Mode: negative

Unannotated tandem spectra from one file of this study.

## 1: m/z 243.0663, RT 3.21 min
243.066; 100

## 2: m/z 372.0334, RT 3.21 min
372.033; 100

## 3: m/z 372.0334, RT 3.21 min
109.030; 61 | 177.019; 78 | 194.007; 16 | 202.079; 22 | 225.056; 42 | 243.067; 97 |
261.997; 34 | 287.056; 100 | 372.034; 35

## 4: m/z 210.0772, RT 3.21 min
206.082; 91 | 210.077; 100

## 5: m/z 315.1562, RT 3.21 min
315.156; 100

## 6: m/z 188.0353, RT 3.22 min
144.045; 59 | 188.035; 100

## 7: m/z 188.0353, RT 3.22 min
144.046; 56 | 188.036; 100

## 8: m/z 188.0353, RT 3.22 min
188.035; 100

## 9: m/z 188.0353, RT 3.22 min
144.046; 56 | 188.035; 100

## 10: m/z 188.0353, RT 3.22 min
144.046; 55 | 188.035; 100

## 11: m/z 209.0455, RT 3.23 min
207.051; 64 | 209.046; 100

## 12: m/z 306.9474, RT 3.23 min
306.947; 100

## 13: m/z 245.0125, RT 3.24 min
245.013; 100

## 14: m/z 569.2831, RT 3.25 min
569.283; 100

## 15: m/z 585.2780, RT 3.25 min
585.278; 100

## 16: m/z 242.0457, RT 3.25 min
242.046; 100

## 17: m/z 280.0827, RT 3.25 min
280.083; 100

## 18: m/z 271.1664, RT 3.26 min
271.166; 100

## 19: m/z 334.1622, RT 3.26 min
334.162; 100

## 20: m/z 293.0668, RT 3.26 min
293.067; 100

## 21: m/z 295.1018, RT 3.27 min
294.098; 100 | 295.102; 16

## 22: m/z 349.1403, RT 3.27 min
349.140; 100

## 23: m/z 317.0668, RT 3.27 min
317.067; 100

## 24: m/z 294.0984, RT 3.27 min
294.098; 100

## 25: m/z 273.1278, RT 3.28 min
273.128; 100

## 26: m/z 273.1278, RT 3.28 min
100.077; 18 | 195.150; 100 | 273.129; 38

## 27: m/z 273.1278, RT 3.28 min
195.150; 50 | 199.109; 35 | 202.079; 30 | 273.128; 100

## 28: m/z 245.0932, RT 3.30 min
203.083; 35 | 245.093; 100

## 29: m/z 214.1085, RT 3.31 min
214.108; 100

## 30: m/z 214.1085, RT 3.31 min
100.077; 21 | 154.088; 100

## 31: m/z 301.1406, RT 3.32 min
257.114; 75 | 301.140; 100

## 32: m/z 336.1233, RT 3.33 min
335.125; 32 | 336.123; 100

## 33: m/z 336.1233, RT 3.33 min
61.988; 100

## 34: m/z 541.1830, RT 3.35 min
541.183; 100

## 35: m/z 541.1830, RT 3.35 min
524.157; 100 | 541.180; 45

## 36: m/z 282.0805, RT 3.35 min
282.081; 100

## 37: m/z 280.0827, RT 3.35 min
276.088; 17 | 280.083; 100

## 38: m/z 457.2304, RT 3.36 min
385.245; 24 | 413.241; 100 | 457.227; 80

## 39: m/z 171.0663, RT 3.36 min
127.077; 100 | 171.066; 66

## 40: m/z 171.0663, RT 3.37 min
127.077; 100 | 171.066; 60

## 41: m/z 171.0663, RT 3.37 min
127.077; 100 | 171.066; 64

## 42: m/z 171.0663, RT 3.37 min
127.076; 100 | 171.065; 66

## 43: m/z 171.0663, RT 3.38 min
127.077; 100 | 171.066; 58

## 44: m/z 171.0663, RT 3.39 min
127.077; 100 | 171.066; 59

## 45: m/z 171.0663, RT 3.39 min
127.077; 100 | 171.065; 64

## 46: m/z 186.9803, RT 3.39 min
186.980; 100

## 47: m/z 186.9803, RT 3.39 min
142.991; 20 | 186.981; 100

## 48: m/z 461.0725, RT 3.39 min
461.073; 100

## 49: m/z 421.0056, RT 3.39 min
202.079; 6 | 421.006; 100

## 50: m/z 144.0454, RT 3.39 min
144.045; 100

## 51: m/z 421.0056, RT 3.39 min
202.079; 5 | 421.006; 100
